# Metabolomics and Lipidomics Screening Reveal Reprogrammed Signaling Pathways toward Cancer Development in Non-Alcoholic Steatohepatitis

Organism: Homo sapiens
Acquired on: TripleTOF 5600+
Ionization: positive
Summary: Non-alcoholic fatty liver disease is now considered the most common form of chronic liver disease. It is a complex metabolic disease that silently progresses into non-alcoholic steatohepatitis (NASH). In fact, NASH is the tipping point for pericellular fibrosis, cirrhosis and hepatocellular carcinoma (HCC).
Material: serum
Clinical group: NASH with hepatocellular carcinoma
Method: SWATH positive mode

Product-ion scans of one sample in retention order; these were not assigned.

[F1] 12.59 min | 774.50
mz,intensity
70.064,37
86.095,66
120.079,100
129.101,83
130.063,28
159.090,90
217.080,42
683.861,45
684.367,29
755.368,28
759.748,28
760.896,34
762.381,27
762.896,57
763.395,80
763.912,31
764.389,38
767.368,42

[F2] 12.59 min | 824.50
mz,intensity
70.064,43
86.095,64
120.079,91
129.101,78
130.060,36
159.090,100
217.080,42
762.895,55
763.403,54
804.332,68
804.504,48
805.500,85
805.913,35
806.769,52
807.892,38
809.425,35
810.013,37
821.753,36

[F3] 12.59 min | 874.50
mz,intensity
86.095,25
120.079,29
129.100,31
159.091,30
762.896,26
852.808,24
853.009,68
853.123,50
853.935,25
854.215,28
854.387,100
855.489,33
855.672,33
856.218,23
857.226,23
857.981,23
859.444,27
864.486,24

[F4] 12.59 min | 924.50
mz,intensity
466.316,22
906.625,43
906.778,33
906.946,21
907.416,21
907.965,48
908.123,71
908.710,20
909.248,60
909.432,64
909.595,24
909.858,21
910.541,36
910.732,100
911.344,20
911.887,21
912.025,35
913.459,24

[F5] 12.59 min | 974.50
mz,intensity
488.291,17
504.271,33
967.700,21
969.059,21
969.148,20
969.223,16
969.328,22
969.548,23
970.368,19
970.610,100
970.825,29
970.989,16
971.393,37
971.567,24
971.691,15
971.834,30
972.076,82
972.277,23

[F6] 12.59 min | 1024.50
mz,intensity
1003.650,38
1003.801,46
1004.805,16
1005.280,100
1005.832,15
1006.234,19
1006.353,14
1006.746,95
1007.024,22
1007.414,17
1008.020,29
1008.162,39
1008.299,42
1009.221,14
1009.639,44
1011.003,22
1011.161,19
1012.366,23

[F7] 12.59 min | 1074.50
mz,intensity
1051.350,72
1051.522,100
1052.150,67
1053.007,82
1059.468,68

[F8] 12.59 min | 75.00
mz,intensity
51.021,3
53.002,14
53.038,7
58.071,6
59.048,100
60.047,6
61.031,21
65.038,10
69.046,9
70.062,8
72.082,11
73.066,5

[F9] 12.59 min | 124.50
mz,intensity
51.023,17
58.065,57
59.049,59
59.074,21
60.047,21
65.038,30
72.081,21
73.065,36
77.037,16
79.056,18
91.054,20
93.071,17
109.070,24
114.086,40
118.087,100
121.028,37
121.092,13
122.096,13

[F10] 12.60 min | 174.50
mz,intensity
77.038,60
84.960,71
91.052,79
93.070,62
105.069,81
121.030,71
123.042,52
135.044,69
141.957,54
142.061,45
149.023,75
152.058,100
161.088,59
162.109,64
163.041,48
163.079,67
163.116,55
165.076,58

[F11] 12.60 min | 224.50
mz,intensity
121.028,3
135.044,3
139.038,7
149.024,4
152.046,2
153.055,6
159.063,2
163.075,8
181.085,100
182.090,21
183.093,2
205.157,5

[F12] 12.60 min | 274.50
mz,intensity
119.084,4
145.098,4
149.021,100
150.025,10
163.072,3
181.084,24
203.144,3
205.084,4
205.123,3
209.115,7
219.173,20
221.155,3
223.093,12
239.158,3
255.113,5
255.182,3
263.086,5
265.138,3

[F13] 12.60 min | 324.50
mz,intensity
85.027,20
227.116,13
255.112,12
255.160,11
269.128,20
271.108,16
275.105,15
283.117,12
297.121,21
299.139,27
311.121,10
314.147,14
314.232,27
315.132,100
316.136,30
316.250,31
320.294,14
321.122,11

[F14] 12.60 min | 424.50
mz,intensity
158.081,8
185.130,6
199.147,7
209.133,13
211.147,6
213.163,8
227.144,11
295.237,6
319.242,28
320.248,7
337.252,46
338.256,13
339.265,9
354.278,6
412.284,100
413.289,29
414.299,37
415.299,10

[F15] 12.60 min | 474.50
mz,intensity
209.130,7
213.161,5
227.142,6
319.240,18
320.244,5
337.251,35
338.254,13
412.281,100
413.286,43
414.292,15
430.292,53
431.295,20
432.301,6
448.302,28
449.307,9
466.312,45
467.316,21
468.320,6

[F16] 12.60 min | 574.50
mz,intensity
374.225,53
526.250,100
552.190,46
552.309,49
557.081,44
557.228,44
557.357,76
558.241,55
559.286,61
560.246,44
561.225,61
561.274,44
562.339,46
563.243,75
565.305,44
568.222,44
569.300,48
571.355,50

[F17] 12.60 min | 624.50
mz,intensity
299.141,60
355.069,70
356.071,36
381.317,100
399.327,85
414.301,41
417.337,49
526.253,36
542.231,45
575.357,35
608.137,34
610.184,86
611.186,83
611.372,34
612.179,35
618.384,41
619.376,53
621.316,35

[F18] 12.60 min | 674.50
mz,intensity
299.136,22
315.100,14
333.110,19
429.167,17
491.315,13
511.199,15
529.204,27
542.223,18
651.315,16
651.376,18
663.273,15
664.313,18
665.241,22
665.327,15
666.253,14
667.344,100
668.351,40
669.354,19

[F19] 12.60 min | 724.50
mz,intensity
86.097,24
120.081,39
129.102,27
159.092,44
488.288,26
499.109,89
504.268,19
701.200,18
703.198,100
704.199,67
705.204,24
705.293,28
706.315,19
719.229,74
719.380,20
720.234,19
721.217,60
722.223,21

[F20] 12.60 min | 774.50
mz,intensity
70.064,45
86.095,65
120.080,100
129.101,80
130.062,41
159.092,90
217.083,31
542.231,51
675.361,29
719.391,34
755.404,42
758.238,29
759.430,31
761.098,29
762.904,71
763.396,63
763.909,28
764.398,32

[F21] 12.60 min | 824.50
mz,intensity
70.064,44
86.095,69
120.079,91
129.102,81
130.063,42
159.092,100
217.081,36
762.898,57
763.396,54
763.906,37
804.326,41
804.419,74
805.695,57
806.590,45
806.727,42
807.769,39
807.965,46
808.154,36

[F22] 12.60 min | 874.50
mz,intensity
86.095,38
120.079,52
129.101,46
159.091,40
762.896,32
853.023,52
853.117,63
853.267,44
853.747,36
854.198,48
854.273,62
854.413,100
855.421,48
855.558,96
856.321,40
856.691,38
859.435,37
863.984,50

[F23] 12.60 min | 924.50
mz,intensity
129.103,23
906.652,36
906.842,24
907.848,30
908.001,78
908.134,100
908.746,23
908.939,32
909.309,52
909.441,90
910.595,48
910.799,70
911.298,30
911.498,23
911.948,30
912.074,38
913.411,63
916.649,23

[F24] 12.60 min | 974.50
mz,intensity
504.270,34
966.124,26
967.557,18
968.480,17
968.943,24
969.019,25
969.247,79
969.595,19
970.166,27
970.354,20
970.630,100
970.795,29
971.434,20
971.559,29
971.814,32
972.147,89
972.714,17
972.846,17

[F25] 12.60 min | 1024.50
mz,intensity
1003.539,18
1003.779,68
1005.190,39
1005.330,82
1006.091,17
1006.213,20
1006.731,100
1006.882,19
1007.633,17
1007.720,20
1007.967,23
1008.170,58
1008.294,23
1009.447,19
1009.585,25
1010.140,20
1012.608,26
1013.961,18

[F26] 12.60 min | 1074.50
mz,intensity
1042.452,66
1044.135,62
1045.507,58
1046.947,56
1051.304,83
1051.605,100
1052.106,66
1054.839,56

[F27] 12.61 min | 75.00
mz,intensity
53.004,13
53.040,9
58.034,10
59.049,100
60.044,16
60.080,6
61.037,20
69.043,14
70.063,5
72.078,5

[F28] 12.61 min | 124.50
mz,intensity
58.065,63
59.051,75
59.073,35
65.040,29
70.066,17
72.082,46
73.065,19
77.039,20
79.055,63
93.066,22
102.056,17
108.084,31
109.015,20
109.080,19
111.051,19
118.087,100
121.028,38
121.092,20

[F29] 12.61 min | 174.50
mz,intensity
84.960,62
93.068,59
95.083,46
105.069,36
117.059,40
135.046,43
137.095,38
139.036,69
139.110,36
143.079,80
149.025,99
150.028,41
153.055,91
158.097,44
163.038,61
163.077,100
165.086,45
170.099,72

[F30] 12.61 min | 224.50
mz,intensity
135.042,3
139.038,7
149.021,6
152.046,2
153.053,7
163.074,11
177.089,2
181.084,100
182.088,23
183.088,3
205.157,7

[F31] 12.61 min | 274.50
mz,intensity
121.028,5
149.023,100
150.026,11
161.130,5
181.086,29
205.087,7
209.119,8
219.174,22
220.177,5
223.098,23
229.130,4
237.147,4
255.114,9
257.159,8
263.091,9
265.150,5
266.166,4
270.283,4

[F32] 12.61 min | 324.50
mz,intensity
85.028,11
243.117,10
255.113,8
256.112,9
269.129,19
283.107,8
293.202,8
297.124,14
299.136,37
307.099,10
313.158,9
314.233,26
315.133,100
315.241,11
316.138,28
316.249,32
317.249,8
320.294,14

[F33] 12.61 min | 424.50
mz,intensity
158.078,8
185.126,7
199.146,8
209.133,10
213.163,6
227.137,13
319.239,25
337.251,51
338.252,11
339.265,7
354.274,19
372.289,7
410.168,7
412.283,100
413.191,7
413.290,33
414.296,45
415.293,13

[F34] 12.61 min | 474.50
mz,intensity
209.131,6
213.164,5
227.143,5
319.242,15
320.247,5
337.252,34
338.255,10
412.285,100
413.290,36
414.297,13
415.299,5
430.296,51
431.300,18
432.302,5
448.308,29
449.311,11
466.318,49
467.322,17

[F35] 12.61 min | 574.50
mz,intensity
133.090,31
285.134,31
374.234,36
408.292,43
413.306,34
517.247,45
521.301,53
551.269,40
551.309,40
557.357,100
558.230,47
558.284,38
559.227,42
560.235,31
563.243,38
565.319,36
568.219,38
569.288,36

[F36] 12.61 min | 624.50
mz,intensity
299.136,33
355.067,90
381.311,100
382.317,32
399.324,100
400.329,35
414.299,41
417.334,65
453.359,32
542.221,42
575.355,53
608.122,44
610.173,96
611.181,66
611.358,45
612.179,51
615.242,36
618.368,40

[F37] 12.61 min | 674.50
mz,intensity
299.132,23
315.099,20
333.104,23
429.162,19
443.137,13
491.307,15
529.195,39
542.225,15
629.218,19
647.230,16
651.368,22
661.301,20
664.325,14
665.244,28
665.323,16
667.344,100
668.346,41
669.347,13

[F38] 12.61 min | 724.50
mz,intensity
120.079,29
129.099,29
159.090,38
488.292,26
499.109,59
500.108,17
501.113,16
504.271,16
542.226,17
703.202,100
704.207,43
705.199,17
705.327,18
709.262,15
719.219,56
720.233,17
721.200,51
722.197,16

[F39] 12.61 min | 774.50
mz,intensity
70.066,45
84.046,26
86.097,65
120.081,100
129.102,59
130.064,41
159.091,89
217.083,29
504.263,28
719.381,25
757.347,32
759.386,38
762.904,61
763.410,50
763.898,33
764.417,41
765.449,29
772.913,38

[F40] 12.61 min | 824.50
mz,intensity
70.064,53
86.095,69
120.078,100
129.101,79
130.061,37
159.090,82
217.080,36
762.897,57
763.395,37
803.206,51
804.356,79
805.443,45
805.567,62
805.651,60
806.774,53
807.432,41
815.430,40
816.432,43

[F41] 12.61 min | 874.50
mz,intensity
86.096,26
120.080,28
129.102,28
159.092,24
762.898,20
763.389,20
851.743,27
851.846,28
852.999,64
853.164,61
853.797,39
854.354,100
855.484,48
855.602,37
856.756,34
859.308,21
863.970,19
864.234,22

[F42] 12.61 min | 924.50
mz,intensity
906.661,57
906.838,45
907.672,30
907.890,61
908.065,65
908.163,44
908.471,33
909.291,86
909.465,74
910.092,41
910.253,32
910.593,70
910.780,69
912.025,100
913.193,29
913.330,46
913.498,33
914.625,33

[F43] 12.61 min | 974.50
mz,intensity
504.271,33
966.267,23
967.670,22
968.509,23
969.085,64
969.250,42
969.369,39
969.566,26
970.019,23
970.602,100
970.754,62
971.447,52
971.635,27
971.798,22
971.990,60
972.120,68
972.270,44
972.950,50

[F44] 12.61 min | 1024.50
mz,intensity
1002.195,22
1003.760,64
1004.765,21
1005.289,100
1005.472,31
1006.161,30
1006.313,21
1006.640,23
1006.726,26
1006.851,50
1007.571,21
1007.934,21
1008.076,21
1008.221,46
1008.338,25
1009.566,60
1011.085,39
1012.441,24

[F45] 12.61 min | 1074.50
mz,intensity
1043.861,98
1052.854,100

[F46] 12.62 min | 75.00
mz,intensity
50.016,5
52.031,3
53.003,20
53.036,3
56.052,3
56.966,4
58.072,15
59.049,100
60.045,5
60.071,3
61.028,7
61.039,21
67.054,5
69.045,7
70.064,17
72.045,6
72.084,5
73.061,6

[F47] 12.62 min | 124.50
mz,intensity
58.064,41
59.049,43
59.072,20
65.039,25
67.051,17
69.070,15
70.063,18
72.078,24
73.064,30
79.054,12
91.051,20
93.063,16
108.079,17
109.012,20
114.091,31
118.086,100
121.024,21
122.095,19

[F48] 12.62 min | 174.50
mz,intensity
65.038,58
79.052,52
84.956,58
93.062,69
95.084,57
115.053,55
121.027,98
135.045,70
139.040,85
141.068,82
149.022,82
152.049,94
153.054,100
157.095,56
159.088,62
161.100,74
163.077,92
163.122,51

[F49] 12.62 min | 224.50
mz,intensity
71.050,2
121.029,3
135.044,2
139.039,8
149.023,3
152.048,2
153.055,6
163.076,9
181.086,100
182.090,21
183.090,2
195.104,2
205.158,5

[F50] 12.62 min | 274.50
mz,intensity
121.028,5
133.099,4
137.134,4
143.033,4
149.024,100
150.027,7
161.132,5
181.087,33
185.082,5
205.088,5
209.117,6
217.108,4
219.177,27
220.179,6
223.098,20
257.163,4
263.094,7
265.144,4

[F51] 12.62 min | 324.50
mz,intensity
85.028,18
189.100,11
229.099,11
243.104,12
269.126,26
271.114,18
275.100,11
283.111,12
293.174,15
297.130,16
299.138,24
301.137,13
313.150,12
314.150,12
314.236,23
315.134,100
316.141,17
316.248,34

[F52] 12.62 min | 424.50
mz,intensity
158.083,11
199.147,13
213.164,11
227.143,15
319.242,31
321.256,11
337.254,48
338.257,16
339.268,15
354.278,34
355.281,14
372.292,12
408.313,14
410.171,12
412.286,100
413.284,32
414.300,50
415.308,18

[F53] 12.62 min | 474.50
mz,intensity
158.081,5
209.133,7
227.144,6
319.243,16
320.245,5
337.254,37
338.257,12
412.286,100
413.290,40
414.296,16
430.297,52
431.302,19
432.300,6
445.120,5
448.309,25
449.308,8
466.319,43
467.323,17

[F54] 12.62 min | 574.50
mz,intensity
518.248,62
521.284,49
526.247,91
542.230,52
552.270,50
553.233,100
554.260,100
557.257,64
559.165,58
559.226,53
559.375,57
560.250,60
561.241,82
562.247,67
563.295,89
564.341,77
565.374,53
572.359,63

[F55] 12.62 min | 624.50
mz,intensity
299.138,28
317.187,24
355.065,64
356.072,23
381.313,69
399.324,55
414.292,27
417.332,38
431.182,24
453.358,22
542.226,34
575.351,23
601.263,27
610.184,100
611.181,58
611.385,27
612.192,46
618.383,30

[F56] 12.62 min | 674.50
mz,intensity
299.137,22
315.128,14
333.103,18
429.168,14
443.143,14
491.315,18
511.196,18
529.207,27
530.211,14
629.218,13
651.359,26
661.296,31
663.289,13
665.240,27
666.243,16
667.342,100
668.349,33
669.340,23

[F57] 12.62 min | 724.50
mz,intensity
70.065,18
86.096,31
120.081,43
129.102,29
159.091,38
499.114,64
500.116,23
703.199,100
704.203,44
705.214,16
705.288,23
706.285,17
707.343,17
719.236,63
719.376,16
720.227,24
721.210,47
722.221,25

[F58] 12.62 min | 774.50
mz,intensity
70.064,35
86.095,57
120.079,95
129.101,75
130.061,28
159.090,100
217.081,38
245.076,32
683.869,31
704.374,26
719.382,29
754.388,26
760.991,34
762.898,56
763.394,84
763.896,38
764.403,32
767.390,36

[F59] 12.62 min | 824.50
mz,intensity
70.064,50
86.095,78
120.079,100
129.101,84
130.062,39
159.090,92
217.080,38
683.862,38
762.898,62
763.397,66
803.188,44
803.349,38
804.364,93
805.434,38
805.578,80
806.743,58
812.426,37
821.422,36

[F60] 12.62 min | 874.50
mz,intensity
86.095,36
120.080,50
129.102,40
159.091,40
850.439,36
851.763,40
852.897,32
853.036,100
853.153,68
854.209,73
854.345,67
855.479,71
855.588,45
856.163,33
856.849,54
857.497,43
857.850,46
858.071,34
